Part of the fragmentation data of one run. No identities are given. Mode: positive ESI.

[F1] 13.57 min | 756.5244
VERY STRONG (>70%): 756.533
MEDIUM (10-30%): 754.049
WEAK (<10%): 753.305, 173.146, 711.396, 754.574, 184.068, 231.172, 427.286, 627.442

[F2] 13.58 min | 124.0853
VERY STRONG (>70%): 124.086
WEAK (<10%): 83.058, 84.045

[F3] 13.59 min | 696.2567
VERY STRONG (>70%): 225.042
STRONG (30-70%): 291.127, 696.256
MEDIUM (10-30%): 299.060, 371.110, 281.051, 355.069, 285.010, 359.027, 445.115

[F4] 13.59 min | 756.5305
VERY STRONG (>70%): 756.527
MEDIUM (10-30%): 711.384
WEAK (<10%): 712.387, 272.197, 173.149, 754.028, 505.205, 695.357, 393.271, 339.308

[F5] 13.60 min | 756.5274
VERY STRONG (>70%): 756.529
MEDIUM (10-30%): 711.383, 712.378
WEAK (<10%): 243.174, 754.063, 655.328, 695.342, 232.074, 108.088, 214.155

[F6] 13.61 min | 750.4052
VERY STRONG (>70%): 709.381
STRONG (30-70%): 711.378, 710.383
MEDIUM (10-30%): 712.382, 693.351
WEAK (<10%): 431.114, 331.139, 695.345, 269.093, 173.153

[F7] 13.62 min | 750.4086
VERY STRONG (>70%): 709.382
STRONG (30-70%): 711.381
MEDIUM (10-30%): 710.384, 712.383
WEAK (<10%): 693.351, 694.354, 387.211, 353.176, 695.342, 315.054

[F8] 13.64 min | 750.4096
VERY STRONG (>70%): 709.380
STRONG (30-70%): 711.381, 710.385
MEDIUM (10-30%): 712.383
WEAK (<10%): 693.356, 694.353, 637.299, 713.383, 331.142, 505.186

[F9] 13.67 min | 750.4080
VERY STRONG (>70%): 709.381
STRONG (30-70%): 711.382, 710.384
MEDIUM (10-30%): 712.384
WEAK (<10%): 693.350, 694.355, 695.346, 331.147, 487.177, 219.092

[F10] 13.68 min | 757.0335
VERY STRONG (>70%): 712.384
STRONG (30-70%): 713.392, 757.030
MEDIUM (10-30%): 696.350, 714.398
WEAK (<10%): 474.152, 301.024, 697.352, 656.317, 317.055

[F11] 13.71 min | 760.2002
VERY STRONG (>70%): 355.071, 371.100, 299.062, 225.043, 223.062
STRONG (30-70%): 756.528, 757.036, 760.204, 281.053, 285.010

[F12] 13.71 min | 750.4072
VERY STRONG (>70%): 709.380
STRONG (30-70%): 711.381, 710.384
MEDIUM (10-30%): 693.350, 712.383
WEAK (<10%): 331.144, 695.353, 694.355, 471.149, 219.092

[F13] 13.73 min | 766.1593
VERY STRONG (>70%): 766.152, 373.091, 299.061, 223.060, 225.059
STRONG (30-70%): 225.044, 358.071, 763.197, 301.052, 764.190

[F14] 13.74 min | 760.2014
VERY STRONG (>70%): 299.059, 223.065
STRONG (30-70%): 225.040, 756.530, 760.199, 371.101, 757.025, 757.541, 355.070
MEDIUM (10-30%): 285.007

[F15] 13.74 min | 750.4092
VERY STRONG (>70%): 709.382
STRONG (30-70%): 711.381, 710.385
MEDIUM (10-30%): 712.385, 693.350
WEAK (<10%): 695.351, 694.356, 331.146, 471.152, 219.093

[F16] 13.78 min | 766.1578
VERY STRONG (>70%): 766.156
STRONG (30-70%): 299.062, 763.208, 372.098, 371.099, 223.063, 373.095
MEDIUM (10-30%): 374.102, 225.060, 762.203

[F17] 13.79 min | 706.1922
VERY STRONG (>70%): 706.188
MEDIUM (10-30%): 646.366, 373.095, 372.112
WEAK (<10%): 300.088, 448.119, 223.063, 225.062, 357.072, 355.069

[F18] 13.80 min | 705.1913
VERY STRONG (>70%): 705.190
MEDIUM (10-30%): 371.104, 447.122, 645.370, 299.062, 355.068, 373.101, 372.101, 646.374
WEAK (<10%): 285.011

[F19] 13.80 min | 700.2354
VERY STRONG (>70%): 299.061, 355.072, 371.099
STRONG (30-70%): 223.063, 285.007, 645.371, 225.043, 372.105, 281.051, 356.071

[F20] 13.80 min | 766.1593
VERY STRONG (>70%): 766.159
STRONG (30-70%): 225.041, 357.067, 301.057, 372.102
MEDIUM (10-30%): 371.102, 223.063, 299.062, 373.099, 300.061

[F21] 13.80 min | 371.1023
VERY STRONG (>70%): 355.073
STRONG (30-70%): 285.008
MEDIUM (10-30%): 268.980, 91.060, 281.052, 303.018, 357.068, 299.055, 266.996, 286.008

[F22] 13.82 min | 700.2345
VERY STRONG (>70%): 371.100, 299.061
STRONG (30-70%): 355.069, 285.009, 225.042, 223.062
MEDIUM (10-30%): 445.116, 359.028, 297.084, 281.049

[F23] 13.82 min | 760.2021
VERY STRONG (>70%): 371.101, 299.059, 355.068
STRONG (30-70%): 225.041, 285.011, 223.061, 372.101
MEDIUM (10-30%): 760.196, 359.030, 357.063

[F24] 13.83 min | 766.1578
VERY STRONG (>70%): 766.155
STRONG (30-70%): 373.098
MEDIUM (10-30%): 705.189, 374.102, 225.040, 372.102, 227.038, 707.186, 445.123, 447.123

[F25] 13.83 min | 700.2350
VERY STRONG (>70%): 371.100
STRONG (30-70%): 299.061, 355.069, 223.063, 225.041, 445.116, 372.101, 297.082
MEDIUM (10-30%): 285.009, 373.097

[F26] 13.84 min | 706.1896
VERY STRONG (>70%): 706.190
MEDIUM (10-30%): 225.044, 371.100, 226.044, 373.098, 358.067, 285.014, 356.069
WEAK (<10%): 223.059, 374.086

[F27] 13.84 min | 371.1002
VERY STRONG (>70%): 355.066, 285.007
MEDIUM (10-30%): 266.996, 261.028, 260.023, 268.983, 356.067, 286.009, 281.050, 303.018

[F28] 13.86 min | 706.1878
VERY STRONG (>70%): 706.188
STRONG (30-70%): 355.070, 373.090, 225.065, 229.021, 227.036
MEDIUM (10-30%): 300.061, 268.975, 225.041, 372.100

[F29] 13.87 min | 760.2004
VERY STRONG (>70%): 371.101
STRONG (30-70%): 225.042, 223.063, 355.069, 299.061, 372.099, 285.010
MEDIUM (10-30%): 760.205, 281.049, 373.099

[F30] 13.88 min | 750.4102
VERY STRONG (>70%): 709.382
STRONG (30-70%): 711.379, 710.377
MEDIUM (10-30%): 746.512, 712.383, 693.362, 747.513, 747.017, 219.091, 747.479

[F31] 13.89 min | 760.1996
VERY STRONG (>70%): 371.100
STRONG (30-70%): 299.062, 355.068, 223.064, 225.042
MEDIUM (10-30%): 372.101, 297.080, 373.094, 285.010, 760.203

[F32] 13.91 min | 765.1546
VERY STRONG (>70%): 765.155
MEDIUM (10-30%): 299.058, 371.101, 373.093, 225.042, 372.099, 223.062
WEAK (<10%): 300.065, 281.056, 356.067

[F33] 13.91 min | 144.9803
VERY STRONG (>70%): 121.965
MEDIUM (10-30%): 144.981, 131.960
WEAK (<10%): 123.960, 103.954

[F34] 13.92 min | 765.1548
VERY STRONG (>70%): 765.157
MEDIUM (10-30%): 225.042, 371.099, 299.064, 372.103, 374.100, 357.068
WEAK (<10%): 301.054, 762.193, 356.073

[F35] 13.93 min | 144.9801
VERY STRONG (>70%): 121.964
MEDIUM (10-30%): 144.980, 131.958
WEAK (<10%): 123.962

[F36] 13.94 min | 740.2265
VERY STRONG (>70%): 299.059, 740.227, 225.038
STRONG (30-70%): 723.195, 355.067, 359.024, 224.062, 724.204, 725.201, 285.013

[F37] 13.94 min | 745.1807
VERY STRONG (>70%): 745.180
MEDIUM (10-30%): 225.044, 725.199, 355.068
WEAK (<10%): 371.100, 223.090, 299.061, 300.060, 360.035, 226.045

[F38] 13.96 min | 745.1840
VERY STRONG (>70%): 745.185
MEDIUM (10-30%): 299.062, 742.214, 225.041, 743.224
WEAK (<10%): 725.208, 724.207, 726.197, 357.069, 709.170

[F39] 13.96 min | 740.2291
VERY STRONG (>70%): 225.042, 299.064
MEDIUM (10-30%): 223.066, 285.014, 355.066, 226.046, 207.029, 723.197, 724.196, 286.014

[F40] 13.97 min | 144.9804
VERY STRONG (>70%): 121.964
STRONG (30-70%): 144.982
MEDIUM (10-30%): 131.960, 123.965

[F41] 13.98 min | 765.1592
VERY STRONG (>70%): 765.153
MEDIUM (10-30%): 300.064, 299.062, 355.069, 223.060, 373.094, 224.060, 297.076, 432.071, 429.091

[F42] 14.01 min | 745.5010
VERY STRONG (>70%): 745.501
WEAK (<10%): 668.460, 134.104, 709.381, 223.065, 743.216, 708.514, 716.009, 725.522, 305.009

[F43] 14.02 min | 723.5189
VERY STRONG (>70%): 133.099
MEDIUM (10-30%): 723.514, 104.062, 147.080, 171.098, 240.245, 409.323, 375.169, 167.057, 498.235

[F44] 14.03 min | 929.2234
VERY STRONG (>70%): 929.226
STRONG (30-70%): 299.060
MEDIUM (10-30%): 371.100, 359.028, 225.045, 431.093, 357.074
WEAK (<10%): 300.062, 355.067, 356.067

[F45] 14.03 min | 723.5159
VERY STRONG (>70%): 133.099
MEDIUM (10-30%): 721.425, 105.066, 360.020, 429.090, 617.409, 721.154, 721.476, 186.139, 720.486

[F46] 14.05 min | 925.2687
VERY STRONG (>70%): 299.061, 371.101, 355.067
STRONG (30-70%): 922.006, 359.026, 445.122, 285.008, 356.073, 225.042, 223.061

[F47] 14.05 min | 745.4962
VERY STRONG (>70%): 745.498
MEDIUM (10-30%): 743.259, 83.089, 359.027, 101.096, 666.423, 489.258, 272.923, 410.066, 289.205

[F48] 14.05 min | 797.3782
VERY STRONG (>70%): 797.376
WEAK (<10%): 360.027, 154.971, 342.987, 457.299, 439.270, 447.111, 137.052, 554.364, 794.476

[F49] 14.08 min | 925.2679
VERY STRONG (>70%): 922.006, 371.101
STRONG (30-70%): 355.069, 445.117, 299.063
MEDIUM (10-30%): 225.040, 923.005, 285.007, 224.067, 281.051

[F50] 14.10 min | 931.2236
VERY STRONG (>70%): 929.229
STRONG (30-70%): 931.227
WEAK (<10%): 929.339, 358.070, 590.008, 282.066, 268.989, 374.098, 758.704, 546.863

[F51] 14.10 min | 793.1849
VERY STRONG (>70%): 793.188
MEDIUM (10-30%): 299.059
WEAK (<10%): 790.569, 504.114, 239.094, 430.090, 300.056, 266.993, 431.089, 503.103

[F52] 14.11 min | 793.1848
VERY STRONG (>70%): 793.187
MEDIUM (10-30%): 504.107, 299.065
WEAK (<10%): 355.070, 790.596, 505.103, 789.587, 359.036, 430.082, 239.090

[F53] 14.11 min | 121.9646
VERY STRONG (>70%): 121.965
MEDIUM (10-30%): 103.956
WEAK (<10%): 98.956

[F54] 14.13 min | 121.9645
VERY STRONG (>70%): 121.964
WEAK (<10%): 122.069

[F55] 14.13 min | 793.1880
VERY STRONG (>70%): 793.185
MEDIUM (10-30%): 356.062, 281.041, 790.476, 789.584, 790.169, 293.132, 360.021, 467.318, 757.280

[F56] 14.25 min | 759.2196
VERY STRONG (>70%): 299.062
STRONG (30-70%): 503.110, 355.071, 239.095
MEDIUM (10-30%): 300.059, 147.064, 313.112, 415.050, 283.030, 281.048

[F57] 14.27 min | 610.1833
VERY STRONG (>70%): 355.067
STRONG (30-70%): 610.182, 356.071, 299.058, 239.096, 285.011
MEDIUM (10-30%): 357.066, 167.052, 418.992, 221.083

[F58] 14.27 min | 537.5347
VERY STRONG (>70%): 282.278
STRONG (30-70%): 537.542, 299.301
MEDIUM (10-30%): 283.281, 281.294, 231.203
WEAK (<10%): 255.256, 308.827, 254.257, 266.791

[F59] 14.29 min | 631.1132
VERY STRONG (>70%): 631.110
MEDIUM (10-30%): 301.201, 299.060, 271.093, 282.293, 184.009, 285.946, 217.950, 421.045
WEAK (<10%): 566.207

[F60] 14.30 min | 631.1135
VERY STRONG (>70%): 631.113
WEAK (<10%): 355.050, 560.523, 173.986, 519.260, 158.955, 249.965, 334.819, 564.998, 293.984

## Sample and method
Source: Citrus sinensis
MS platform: maXis 4G
Strain: Valencia orange
Extract: ethanol
Material: leaf
Data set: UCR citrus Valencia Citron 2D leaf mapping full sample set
